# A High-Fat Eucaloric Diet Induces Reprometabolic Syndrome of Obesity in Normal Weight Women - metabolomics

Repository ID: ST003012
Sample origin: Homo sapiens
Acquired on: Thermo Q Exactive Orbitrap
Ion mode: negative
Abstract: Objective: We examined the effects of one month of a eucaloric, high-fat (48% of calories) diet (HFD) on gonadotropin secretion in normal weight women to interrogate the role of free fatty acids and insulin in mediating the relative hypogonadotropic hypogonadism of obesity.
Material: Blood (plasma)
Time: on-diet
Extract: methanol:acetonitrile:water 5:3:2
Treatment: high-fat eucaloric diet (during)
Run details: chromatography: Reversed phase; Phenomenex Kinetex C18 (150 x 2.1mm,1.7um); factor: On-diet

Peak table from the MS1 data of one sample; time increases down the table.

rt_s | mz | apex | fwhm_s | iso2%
178 | 127.014 | 6.6e4 | 4 | -
178 | 353.282 | 1.4e5 | 2 | -
178 | 190.061 | 1.4e5 | 8 | -
178 | 109.003 | 1.0e5 | 14 | -
178 | 137.071 | 9.3e4 | 5 | -
178 | 65.060 | 4.2e5 | 2 | -
178 | 417.341 | 3.5e5 | 28 | -
178 | 807.603 | 2.4e5 | 3 | -
178 | 65.171 | 1.6e5 | 3 | -
178 | 124.998 | 8.1e4 | 3 | -
179 | 559.471 | 3.0e5 | 2 | -
179 | 744.555 | 2.3e5 | 21 | -
179 | 116.961 | 9.9e4 | 8 | -
179 | 124.014 | 3.4e5 | 2 | -
179 | 293.127 | 2.2e5 | 6 | -
179 | 129.045 | 1.2e5 | 22 | -
179 | 365.281 | 1.2e5 | 2 | -
180 | 833.619 | 4.0e5 | 2 | 27
180 | 742.540 | 3.9e5 | 12 | -
180 | 689.522 | 2.8e5 | 2 | -
180 | 341.270 | 2.8e5 | 2 | -
180 | 716.524 | 2.2e5 | 15 | -
180 | 317.226 | 1.9e5 | 2 | -
180 | 346.286 | 1.7e5 | 2 | -
180 | 257.116 | 1.7e5 | 11 | -
180 | 280.132 | 1.6e5 | 4 | -
180 | 778.574 | 1.6e5 | 11 | -
180 | 443.357 | 1.6e5 | 2 | -
180 | 240.089 | 1.5e5 | 6 | -
180 | 415.308 | 1.4e5 | 2 | -
180 | 137.939 | 1.4e5 | 36 | -
180 | 313.079 | 1.2e5 | 3 | -
180 | 815.608 | 1.1e5 | 3 | -
180 | 418.308 | 1.1e5 | 1 | -
180 | 230.068 | 1.1e5 | 56 | -
180 | 206.076 | 9.6e4 | 3 | -
180 | 339.266 | 9.3e4 | 3 | -
180 | 94.979 | 9.1e4 | 34 | -
180 | 381.276 | 8.1e4 | 2 | -
180 | 207.088 | 7.8e4 | 5 | -
180 | 320.138 | 7.1e4 | 2 | -
180 | 265.148 | 4.0e5 | 35 | -
180 | 727.549 | 3.4e5 | 20 | -
180 | 750.546 | 3.3e5 | 17 | -
180 | 326.188 | 2.6e5 | 32 | -
180 | 312.172 | 2.4e5 | 24 | -
180 | 68.062 | 2.0e5 | 2 | -
180 | 521.334 | 1.9e5 | 3 | -
180 | 400.297 | 1.8e5 | 2 | -
180 | 700.530 | 1.8e5 | 13 | -
180 | 67.950 | 1.6e5 | 3 | -
180 | 379.297 | 1.3e5 | 2 | -
180 | 393.313 | 1.2e5 | 2 | -
180 | 203.104 | 1.2e5 | 4 | -
180 | 299.259 | 1.0e5 | 4 | -
180 | 924.832 | 9.0e4 | 2 | -
180 | 242.176 | 1.6e5 | 3 | -
180 | 449.364 | 1.2e5 | 3 | -
180 | 185.027 | 1.0e5 | 21 | -
180 | 206.068 | 1.0e5 | 6 | -
180 | 671.297 | 9.0e4 | 8 | -
181 | 617.483 | 1.2e5 | 16 | -
181 | 375.316 | 9.2e4 | 6 | -
181 | 215.105 | 3.5e5 | 4 | -
181 | 180.033 | 3.0e5 | 22 | -
181 | 251.105 | 3.0e5 | 8 | -
181 | 222.078 | 2.3e5 | 3 | -
181 | 253.121 | 2.2e5 | 3 | -
181 | 195.067 | 2.1e5 | 6 | -
181 | 362.286 | 1.8e5 | 15 | -
181 | 217.084 | 1.7e5 | 51 | -
181 | 178.073 | 1.5e5 | 14 | -
181 | 231.100 | 1.5e5 | 20 | -
181 | 268.132 | 1.5e5 | 17 | -
181 | 270.111 | 1.5e5 | 8 | -
181 | 253.084 | 1.5e5 | 3 | -
181 | 340.204 | 1.4e5 | 28 | -
181 | 451.325 | 1.4e5 | 18 | -
181 | 701.538 | 1.4e5 | 21 | -
181 | 267.100 | 1.4e5 | 6 | -
181 | 277.184 | 1.3e5 | 21 | -
181 | 217.073 | 1.2e5 | 61 | -
181 | 263.105 | 1.1e5 | 3 | -
181 | 317.127 | 1.1e5 | 4 | -
181 | 253.096 | 1.0e5 | 3 | -
181 | 214.084 | 1.0e5 | 2 | -
181 | 101.034 | 9.5e4 | 5 | -
181 | 141.029 | 9.5e4 | 4 | -
181 | 418.344 | 9.5e4 | 9 | -
181 | 309.174 | 9.3e4 | 14 | -
181 | 144.019 | 9.0e4 | 12 | -
181 | 153.030 | 8.3e4 | 9 | -
181 | 101.023 | 8.2e4 | 7 | -
181 | 155.001 | 3.9e5 | 18 | -
181 | 593.374 | 3.5e5 | 43 | -
181 | 135.944 | 2.7e5 | 51 | -
181 | 389.336 | 1.8e5 | 15 | -
181 | 818.592 | 1.4e5 | 11 | -
181 | 817.580 | 9.2e4 | 13 | -
181 | 535.353 | 7.0e4 | 3 | -
182 | 612.386 | 2.6e5 | 32 | -
182 | 194.049 | 1.7e5 | 8 | -
182 | 203.057 | 1.4e5 | 7 | -
182 | 94.028 | 1.2e5 | 7 | -
182 | 375.269 | 1.1e5 | 14 | -
182 | 108.046 | 1.1e5 | 2 | -
182 | 244.084 | 1.1e5 | 45 | -
182 | 209.058 | 9.9e4 | 3 | -
182 | 163.025 | 9.6e4 | 4 | -
182 | 147.055 | 8.4e4 | 3 | -
182 | 259.095 | 7.5e4 | 3 | -
182 | 124.998 | 7.0e4 | 3 | -
182 | 598.371 | 1.7e5 | 35 | -
182 | 182.950 | 1.3e5 | 3 | -
182 | 112.050 | 1.3e5 | 37 | -
182 | 192.088 | 9.1e4 | 6 | -
182 | 613.384 | 8.2e4 | 5 | -
183 | 594.376 | 1.6e5 | 17 | -
183 | 267.233 | 1.1e5 | 3 | -
183 | 479.375 | 1.1e5 | 3 | -
183 | 922.492 | 9.9e4 | 3 | -
183 | 389.276 | 9.9e4 | 9 | -
183 | 876.577 | 9.9e4 | 13 | -
184 | 116.931 | 3.9e5 | 23 | -
184 | 106.003 | 9.6e4 | 5 | -
184 | 116.962 | 9.5e4 | 25 | -
184 | 128.009 | 9.2e4 | 14 | -
184 | 216.089 | 3.3e5 | 42 | -
184 | 242.116 | 1.9e5 | 2 | -
184 | 123.066 | 1.6e5 | 15 | -
184 | 145.014 | 9.0e4 | 5 | -
184 | 147.055 | 8.4e4 | 21 | -
184 | 258.100 | 7.6e4 | 3 | -
184 | 133.943 | 7.5e4 | 2 | -
184 | 777.550 | 7.5e4 | 9 | -
184 | 265.121 | 7.4e4 | 2 | -
184 | 820.607 | 7.3e4 | 6 | -
184 | 174.933 | 5.5e4 | 4 | -
184 | 262.085 | 7.5e4 | 2 | -
184 | 245.116 | 6.9e4 | 1 | -
185 | 167.020 | 9.9e4 | 5 | -
185 | 474.388 | 9.0e4 | 8 | -
185 | 819.595 | 6.4e4 | 3 | -
185 | 133.014 | 1.2e5 | 8 | -
185 | 493.390 | 1.1e5 | 4 | -
185 | 141.029 | 1.1e5 | 42 | -
185 | 224.069 | 1.0e5 | 7 | -
185 | 263.105 | 8.5e4 | 7 | -
185 | 922.492 | 8.2e4 | 8 | -
185 | 886.554 | 7.5e4 | 2 | -
185 | 228.108 | 6.5e4 | 4 | -
186 | 341.270 | 9.4e4 | 3 | -
186 | 217.854 | 6.0e4 | 3 | -
186 | 160.936 | 7.0e4 | 7 | -
187 | 270.252 | 2.3e5 | 3 | -
187 | 599.545 | 1.0e5 | 3 | -
187 | 313.165 | 6.7e4 | 2 | -
187 | 125.054 | 1.3e5 | 47 | -
187 | 389.283 | 1.3e5 | 3 | -
187 | 117.931 | 1.1e5 | 11 | -
187 | 101.034 | 9.9e4 | 22 | -
187 | 137.034 | 2.5e5 | 68 | -
187 | 580.361 | 1.2e5 | 27 | -
187 | 203.068 | 9.0e4 | 6 | -
187 | 192.088 | 8.7e4 | 2 | -
187 | 162.086 | 8.2e4 | 8 | -
187 | 141.066 | 7.6e4 | 7 | -
187 | 151.070 | 7.2e4 | 9 | -
187 | 190.109 | 6.4e4 | 3 | -
187 | 253.104 | 6.3e4 | 2 | -
187 | 795.575 | 5.6e4 | 7 | -
188 | 209.058 | 9.4e4 | 5 | -
188 | 332.138 | 9.0e4 | 8 | -
188 | 207.088 | 7.8e4 | 5 | -
188 | 147.075 | 7.5e4 | 4 | -
188 | 114.948 | 7.5e4 | 8 | -
188 | 303.111 | 9.2e4 | 6 | -
188 | 236.094 | 8.2e4 | 3 | -
188 | 259.095 | 6.7e4 | 2 | -
189 | 112.014 | 7.3e4 | 6 | -
189 | 425.364 | 1.7e5 | 3 | -
189 | 701.595 | 3.6e5 | 33 | -
189 | 84.008 | 3.3e5 | 62 | -
189 | 657.336 | 1.4e5 | 5 | -
189 | 778.573 | 1.2e5 | 5 | -
189 | 206.076 | 9.7e4 | 25 | -
189 | 786.673 | 7.0e4 | 4 | -
189 | 613.385 | 7.0e4 | 4 | -
189 | 148.014 | 6.9e4 | 4 | -
190 | 765.555 | 9.7e4 | 13 | -
190 | 101.023 | 8.5e4 | 3 | -
190 | 677.450 | 7.6e4 | 6 | -
190 | 614.563 | 6.6e4 | 3 | -
190 | 92.013 | 5.7e4 | 2 | -
190 | 780.575 | 9.5e4 | 22 | -
190 | 76.986 | 7.8e4 | 5 | -
190 | 168.077 | 5.5e4 | 4 | -
191 | 745.559 | 1.1e5 | 3 | -
191 | 804.576 | 9.8e4 | 11 | -
191 | 97.328 | 5.4e4 | 3 | -
191 | 599.545 | 2.3e5 | 2 | -
191 | 671.351 | 1.8e5 | 17 | -
191 | 72.992 | 1.5e5 | 54 | -
191 | 688.582 | 1.2e5 | 20 | -
191 | 403.307 | 1.1e5 | 2 | -
191 | 702.543 | 7.7e4 | 5 | -
191 | 474.388 | 6.8e4 | 3 | -
191 | 329.270 | 6.6e4 | 3 | -
191 | 417.323 | 1.6e5 | 2 | -
191 | 167.020 | 1.4e5 | 7 | -
192 | 152.082 | 1.0e5 | 46 | -
192 | 189.097 | 5.7e4 | 1 | -
192 | 199.098 | 1.1e5 | 42 | -
192 | 128.024 | 1.0e5 | 43 | -
192 | 215.093 | 9.0e4 | 10 | -
192 | 73.028 | 7.2e4 | 2 | -
192 | 418.344 | 6.1e4 | 3 | -
192 | 861.551 | 5.6e4 | 2 | -
193 | 119.035 | 3.8e5 | 5 | -
193 | 295.264 | 2.4e5 | 3 | -
193 | 201.078 | 2.3e5 | 16 | -
193 | 290.116 | 1.1e5 | 9 | -
193 | 303.112 | 1.1e5 | 33 | -
193 | 116.940 | 9.7e4 | 5 | -
193 | 204.089 | 3.4e5 | 51 | -
193 | 251.105 | 2.7e5 | 16 | -
193 | 291.112 | 1.7e5 | 4 | -
193 | 226.073 | 1.6e5 | 37 | -
193 | 199.062 | 1.5e5 | 35 | -
193 | 267.112 | 1.4e5 | 17 | -
193 | 174.086 | 1.1e5 | 12 | -
193 | 265.121 | 9.8e4 | 6 | -
193 | 203.104 | 9.8e4 | 39 | -
193 | 389.283 | 9.6e4 | 4 | -
193 | 263.105 | 9.4e4 | 29 | -
193 | 320.138 | 9.2e4 | 6 | -
193 | 160.087 | 8.2e4 | 4 | -
193 | 153.030 | 7.4e4 | 8 | -
193 | 259.095 | 6.9e4 | 2 | -
193 | 702.598 | 2.0e5 | 16 | -
193 | 778.562 | 1.1e5 | 4 | -
193 | 149.035 | 7.6e4 | 2 | -
193 | 141.066 | 6.8e4 | 3 | -
193 | 728.553 | 6.4e4 | 3 | -
193 | 159.050 | 6.2e4 | 2 | -
194 | 214.084 | 1.3e5 | 6 | -
194 | 277.096 | 1.2e5 | 33 | -
194 | 137.054 | 1.1e5 | 42 | -
194 | 294.111 | 9.5e4 | 5 | -
194 | 309.122 | 8.1e4 | 3 | -
194 | 127.014 | 7.9e4 | 7 | -
194 | 309.174 | 7.8e4 | 6 | -
194 | 171.030 | 7.1e4 | 7 | -
194 | 535.353 | 6.9e4 | 12 | -
194 | 344.138 | 6.8e4 | 4 | -
194 | 190.073 | 4.1e5 | 42 | -
194 | 193.072 | 1.9e5 | 16 | -
194 | 151.050 | 1.6e5 | 16 | -
194 | 154.061 | 1.4e5 | 57 | -
194 | 212.077 | 7.2e4 | 2 | -
194 | 140.024 | 7.1e4 | 6 | -
194 | 176.093 | 2.5e5 | 36 | -
194 | 281.127 | 1.1e5 | 39 | -
194 | 110.071 | 1.1e5 | 45 | -
194 | 117.931 | 1.0e5 | 8 | -
194 | 159.942 | 8.9e4 | 17 | -
194 | 211.081 | 8.1e4 | 7 | -
194 | 238.110 | 7.4e4 | 5 | -
195 | 139.061 | 8.0e4 | 5 | -
196 | 160.937 | 7.2e4 | 7 | -
196 | 73.028 | 6.5e4 | 4 | -
196 | 72.008 | 5.5e4 | 2 | -
196 | 284.127 | 9.0e4 | 6 | -
196 | 114.948 | 6.0e4 | 2 | -
196 | 191.093 | 2.2e5 | 34 | -
196 | 215.068 | 1.6e5 | 37 | -
196 | 208.062 | 1.5e5 | 3 | -
196 | 238.092 | 1.1e5 | 11 | -
196 | 176.065 | 7.9e4 | 8 | -
196 | 190.109 | 7.7e4 | 9 | -
197 | 91.012 | 7.5e4 | 4 | -
197 | 236.069 | 7.2e4 | 5 | -
197 | 213.097 | 7.2e4 | 7 | -
198 | 258.100 | 6.2e4 | 4 | -
198 | 96.019 | 7.6e4 | 5 | -
198 | 147.075 | 5.4e4 | 2 | -
198 | 291.125 | 1.1e5 | 2 | -
198 | 192.088 | 8.5e4 | 9 | -
198 | 216.052 | 8.3e4 | 12 | -
198 | 295.265 | 8.0e4 | 1 | -
198 | 117.931 | 7.9e4 | 6 | -
199 | 122.054 | 1.6e5 | 49 | -
199 | 521.389 | 6.1e4 | 3 | -
199 | 389.283 | 5.8e4 | 2 | -
199 | 164.065 | 1.8e5 | 42 | -
199 | 112.998 | 1.4e5 | 42 | -
199 | 154.040 | 1.1e5 | 37 | -
199 | 317.127 | 9.6e4 | 17 | -
199 | 93.019 | 8.9e4 | 8 | -
199 | 149.035 | 8.9e4 | 7 | -
199 | 139.014 | 8.8e4 | 8 | -
199 | 66.016 | 6.9e4 | 3 | -
199 | 672.353 | 6.5e4 | 8 | -
199 | 159.050 | 6.2e4 | 4 | -
199 | 133.943 | 1.1e5 | 17 | -
199 | 76.986 | 8.7e4 | 27 | -
199 | 111.038 | 5.8e4 | 3 | -
200 | 346.154 | 7.5e4 | 3 | -
201 | 226.084 | 4.0e5 | 34 | -
201 | 94.040 | 3.4e5 | 42 | -
201 | 243.100 | 2.9e5 | 34 | -
201 | 176.057 | 2.8e5 | 34 | -
201 | 228.089 | 2.4e5 | 34 | -
201 | 293.127 | 2.2e5 | 33 | -
201 | 254.116 | 2.1e5 | 34 | -
201 | 181.051 | 2.0e5 | 34 | -
201 | 241.121 | 1.7e5 | 19 | -
201 | 307.143 | 1.4e5 | 10 | -
201 | 235.074 | 1.4e5 | 7 | -
201 | 201.097 | 1.4e5 | 17 | -
201 | 162.086 | 1.1e5 | 30 | -
201 | 137.071 | 9.1e4 | 23 | -
201 | 306.122 | 8.8e4 | 17 | -
201 | 207.088 | 7.8e4 | 10 | -
201 | 280.096 | 7.1e4 | 13 | -
201 | 264.101 | 3.4e5 | 34 | -
201 | 229.084 | 3.1e5 | 34 | -
201 | 276.100 | 1.8e5 | 17 | -
201 | 282.111 | 1.3e5 | 17 | -
201 | 236.094 | 9.5e4 | 14 | -
201 | 215.093 | 8.9e4 | 16 | -
201 | 284.127 | 7.7e4 | 8 | -
201 | 124.058 | 7.4e4 | 4 | -
201 | 293.180 | 6.1e4 | 4 | -
201 | 273.111 | 6.0e4 | 7 | -
201 | 778.572 | 9.1e4 | 13 | -
201 | 139.061 | 8.3e4 | 4 | -
201 | 116.034 | 5.4e4 | 4 | -
202 | 119.048 | 1.8e5 | 38 | -
202 | 593.479 | 1.4e5 | 5 | -
202 | 277.185 | 7.2e4 | 3 | -
202 | 121.039 | 4.1e5 | 61 | -
202 | 266.116 | 4.0e5 | 34 | -
202 | 115.029 | 2.7e5 | 47 | -
202 | 108.046 | 1.4e5 | 19 | -
202 | 124.998 | 1.2e5 | 26 | -
202 | 77.013 | 1.1e5 | 46 | -
202 | 245.116 | 9.9e4 | 9 | -
202 | 140.939 | 8.9e4 | 5 | -
202 | 205.966 | 8.7e4 | 8 | -
202 | 309.122 | 7.6e4 | 11 | -
202 | 153.030 | 7.6e4 | 8 | -
202 | 751.548 | 7.5e4 | 9 | -
202 | 318.122 | 8.5e4 | 12 | -
203 | 818.592 | 7.9e4 | 4 | -
203 | 242.080 | 5.8e4 | 2 | -
203 | 141.020 | 4.0e5 | 1 | -
203 | 144.019 | 2.6e5 | 1 | -
203 | 198.042 | 1.7e5 | 4 | -
203 | 133.998 | 1.4e5 | 3 | -
203 | 168.031 | 1.2e5 | 22 | -
203 | 167.035 | 1.2e5 | 26 | -
203 | 140.024 | 1.1e5 | 9 | -
203 | 128.009 | 9.8e4 | 11 | -
203 | 886.554 | 7.3e4 | 10 | -
204 | 259.095 | 1.0e5 | 10 | -
204 | 211.081 | 7.8e4 | 6 | -
204 | 79.029 | 2.4e5 | 43 | -
205 | 495.406 | 2.1e5 | 3 | -
205 | 83.000 | 7.1e4 | 5 | -
205 | 105.019 | 6.8e4 | 4 | -
205 | 92.013 | 6.5e4 | 3 | -
205 | 96.044 | 5.5e4 | 4 | -
205 | 228.108 | 6.3e4 | 2 | -
206 | 171.042 | 7.2e4 | 2 | -
206 | 168.077 | 6.4e4 | 2 | -
206 | 109.014 | 5.6e4 | 3 | -
206 | 133.943 | 7.4e4 | 10 | -
207 | 351.252 | 2.6e5 | 4 | -
207 | 757.657 | 1.6e5 | 3 | -
207 | 445.372 | 1.2e5 | 5 | -
207 | 70.816 | 1.0e5 | 2 | -
207 | 343.286 | 9.3e4 | 1 | -
207 | 551.363 | 7.9e4 | 6 | -
207 | 402.313 | 7.6e4 | 3 | -
207 | 187.037 | 6.2e4 | 4 | -
208 | 159.942 | 6.1e4 | 4 | -
208 | 180.041 | 5.8e4 | 3 | -
208 | 183.030 | 6.2e4 | 3 | -
208 | 794.572 | 9.7e4 | 8 | -
208 | 116.934 | 7.1e4 | 1 | -
208 | 151.070 | 6.6e4 | 22 | -
208 | 194.048 | 6.5e4 | 3 | -
208 | 139.061 | 6.4e4 | 14 | -
208 | 254.080 | 6.4e4 | 2 | -
208 | 141.066 | 5.1e4 | 6 | -
209 | 117.931 | 7.1e4 | 6 | -
209 | 157.122 | 5.5e4 | 3 | -
209 | 295.143 | 5.4e4 | 2 | -
209 | 119.024 | 3.1e5 | 34 | -
